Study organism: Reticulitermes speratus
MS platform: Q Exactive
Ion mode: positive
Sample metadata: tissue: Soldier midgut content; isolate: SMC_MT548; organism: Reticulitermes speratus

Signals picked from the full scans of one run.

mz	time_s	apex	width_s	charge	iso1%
285.9687	2395	4.6e4	15	-	-
310.9774	2395	4.3e4	61	-	-
249.1546	2395	4.1e4	84	-	-
805.5960	2395	4.1e4	25	-	-
422.2902	2395	3.9e4	21	-	-
336.8436	2395	2.8e4	247	-	-
274.9386	2395	2.7e4	38	-	-
375.0065	2395	2.5e4	81	-	-
555.3537	2395	2.5e4	28	-	-
338.8423	2395	2.5e4	83	-	-
318.9075	2397	4.6e4	131	-	-
596.4586	2397	4.6e4	8	-	-
568.5665	2397	4.3e4	8	-	-
369.1252	2397	3.5e4	44	-	-
226.9515	2397	2.7e4	60	-	-
829.6537	2399	9.2e4	25	-	-
758.6057	2399	7.1e4	11	1	37
872.6382	2399	3.2e4	19	-	-
335.0327	2399	3.1e4	175	-	-
401.7638	2399	2.8e4	23	-	-
335.2217	2399	2.6e4	89	-	-
270.2142	2399	2.5e4	37	-	-
304.8956	2401	1.2e5	309	-	-
784.6661	2401	6.6e4	23	1	55
808.7037	2401	5.8e4	17	1	55
467.3736	2401	5.8e4	15	-	-
872.5433	2401	3.9e4	93	-	-
550.2179	2401	3.0e4	88	-	-
388.3421	2401	2.9e4	55	-	-
266.9382	2401	2.3e4	25	-	-
236.1128	2401	2.3e4	12	-	-
831.6677	2403	9.9e4	15	1	52
355.2842	2403	5.9e4	15	-	-
577.5189	2403	4.0e4	14	-	-
323.9571	2403	2.5e4	220	-	-
328.2847	2403	2.3e4	70	-	-
493.3888	2404	1.1e5	21	1	24
687.4962	2404	7.4e4	21	1	46
311.9301	2404	6.3e4	197	-	-
820.7033	2404	5.4e4	27	-	-
830.6557	2404	4.5e4	29	-	-
817.4005	2404	3.4e4	17	-	-
345.9393	2404	2.9e4	17	-	-
408.0510	2404	2.6e4	82	-	-
306.2636	2406	3.0e4	10	-	-
857.6848	2408	8.8e4	23	1	71
810.6823	2408	8.1e4	21	1	66
834.7192	2408	5.1e4	20	1	69
831.6112	2408	4.9e4	21	-	-
307.2560	2408	3.2e4	307	-	-
263.0913	2408	2.4e4	23	-	-
269.2472	2408	2.3e4	35	-	-
760.6220	2411	1.0e5	12	1	49
349.9973	2411	2.5e4	167	-	-
708.6142	2412	5.9e4	10	1	45
725.5118	2412	5.2e4	12	1	68
381.2997	2412	4.3e4	14	-	-
603.5346	2412	3.8e4	10	-	-
446.2914	2412	3.3e4	33	-	-
566.5703	2412	3.1e4	91	-	-
806.6882	2412	2.8e4	14	-	-
266.1984	2412	2.6e4	56	-	-
428.3818	2412	2.3e4	43	-	-
302.9337	2414	3.7e4	334	-	-
609.3894	2414	2.4e4	30	-	-
304.1973	2414	2.3e4	23	-	-
619.5276	2416	8.8e4	9	1	39
294.8672	2416	3.4e4	209	-	-
802.6038	2416	3.4e4	25	-	-
812.6946	2416	3.2e4	23	-	-
338.0090	2416	2.5e4	46	-	-
565.3621	2416	2.4e4	29	-	-
457.2716	2416	2.3e4	66	-	-
306.8862	2418	2.3e4	329	-	-
754.6561	2420	3.1e4	31	-	-
357.2357	2422	2.9e4	22	-	-
796.6219	2424	6.3e4	11	-	-
318.1533	2424	2.3e4	88	-	-
727.5273	2426	3.3e4	11	-	-
287.2376	2426	2.4e4	19	-	-
706.5985	2428	8.2e4	11	1	38
339.2890	2428	7.9e4	11	-	-
341.3046	2428	7.6e4	11	-	-
668.6174	2428	6.7e4	8	-	-
801.6006	2428	6.3e4	19	-	-
623.5610	2428	4.5e4	9	-	-
729.5043	2428	4.2e4	9	-	-
818.6876	2428	3.5e4	24	-	-
226.1590	2428	2.3e4	156	-	-
304.3044	2430	2.7e4	29	-	-
615.4880	2430	2.4e4	21	-	-
648.5931	2431	8.1e4	10	1	48
643.5063	2431	7.8e4	8	1	53
669.5229	2431	7.0e4	8	1	45
622.5774	2431	5.6e4	8	-	-
785.6266	2431	3.8e4	18	1	46
671.5589	2431	3.5e4	10	-	-
311.1101	2431	3.1e4	21	-	-
239.1277	2431	2.9e4	54	-	-
673.5383	2431	2.8e4	6	-	-
653.5476	2431	2.5e4	12	-	-
687.5331	2433	8.3e4	12	1	51
689.5115	2433	6.6e4	10	1	60
255.1590	2433	2.3e4	36	-	-
784.6217	2435	3.5e4	9	-	-
681.2535	2435	2.8e4	75	-	-
592.6032	2436	5.9e4	9	-	-
834.2403	2436	2.6e4	71	-	-
1056.7946	2436	2.5e4	10	-	-
622.6131	2436	2.4e4	15	-	-
684.6504	2441	3.7e4	11	-	-
738.6614	2445	8.0e4	11	1	49
638.5720	2445	2.9e4	11	-	-
642.5673	2445	2.8e4	34	-	-
629.5481	2446	1.0e5	10	1	47
607.5665	2446	8.7e4	10	1	44
589.5556	2446	3.8e4	7	-	-
267.1591	2446	2.3e4	115	-	-
228.9786	2447	3.8e4	91	-	-
304.2247	2447	2.6e4	8	-	-
306.2636	2447	2.3e4	89	-	-
628.5877	2449	2.4e4	10	-	-
304.2627	2451	5.5e4	15	-	-
689.5116	2451	4.8e4	9	-	-
334.8815	2451	3.0e4	160	-	-
827.6163	2451	2.6e4	32	1	69
668.5831	2452	1.0e5	11	1	57
671.5593	2452	4.5e4	13	-	-
916.5705	2452	4.3e4	18	1	68
659.5589	2452	3.0e4	15	-	-
512.3309	2452	2.8e4	62	-	-
387.9522	2452	2.4e4	63	-	-
303.2171	2452	2.3e4	37	-	-
654.6037	2455	8.8e4	16	1	46
675.5324	2455	7.3e4	16	1	42
806.6875	2455	6.9e4	23	1	51
854.6011	2455	6.7e4	15	1	71
625.4297	2455	6.0e4	11	-	-
894.5907	2455	3.8e4	13	1	43
886.5499	2455	3.6e4	17	-	-
784.6223	2455	2.4e4	9	-	-
287.0891	2455	2.3e4	51	-	-
641.4040	2457	8.7e4	12	1	40
694.5986	2457	4.5e4	13	-	-
641.5066	2457	2.6e4	8	-	-
287.2050	2457	2.5e4	205	-	-
372.1015	2457	2.4e4	41	-	-
697.2275	2457	2.3e4	44	-	-
304.2717	2459	3.2e4	34	-	-
832.7032	2460	1.0e5	26	1	63
647.4595	2462	6.3e4	12	1	46
580.6033	2462	2.9e4	14	-	-
224.9562	2464	2.5e4	69	-	-
287.2376	2464	2.3e4	15	-	-
304.3063	2464	2.3e4	27	-	-
744.5929	2465	1.2e5	10	1	37
653.5662	2465	5.0e4	12	1	63
853.6326	2465	4.6e4	27	1	57
304.2339	2465	4.2e4	25	-	-
765.5222	2465	3.5e4	8	-	-
837.6576	2465	2.3e4	16	-	-
691.5216	2465	2.3e4	8	-	-
917.6427	2467	6.8e4	9	-	-
274.8732	2467	4.0e4	291	-	-
692.6193	2470	3.0e4	11	-	-
790.5589	2470	2.5e4	59	-	-
675.5326	2473	6.4e4	9	1	43
659.5588	2473	3.0e4	9	-	-
654.6037	2476	6.4e4	11	1	60
304.1870	2476	2.6e4	39	-	-
858.5767	2476	2.4e4	13	-	-
820.6195	2478	5.2e4	12	1	73
836.5936	2478	3.4e4	12	-	-
594.6201	2478	3.2e4	12	-	-
626.5724	2478	3.1e4	8	-	-
789.6005	2480	6.7e4	19	-	-
647.5012	2480	2.9e4	11	-	-
773.6268	2480	2.9e4	18	-	-
634.6141	2480	2.5e4	18	-	-
621.6295	2480	2.3e4	9	-	-
826.7140	2482	7.1e4	24	1	53
657.5859	2482	2.4e4	25	-	-
875.6742	2483	4.8e4	15	1	59
465.3342	2483	3.6e4	78	-	-
859.7003	2483	2.8e4	17	-	-
801.6488	2483	2.3e4	24	-	-
768.6718	2485	1.2e5	21	1	51
854.7451	2487	5.9e4	19	1	69
304.1941	2487	2.8e4	56	-	-
304.2246	2487	2.6e4	24	-	-
656.5827	2490	5.8e4	16	-	-
536.5771	2490	3.4e4	7	-	-
304.2716	2491	3.6e4	26	-	-
1053.7227	2491	3.0e4	13	-	-
1037.7483	2491	2.4e4	15	-	-
1032.7939	2493	5.6e4	13	1	63
820.7032	2493	4.6e4	42	-	-
697.2273	2493	2.5e4	56	-	-
817.4014	2493	2.3e4	22	-	-
846.6353	2495	1.2e5	13	1	69
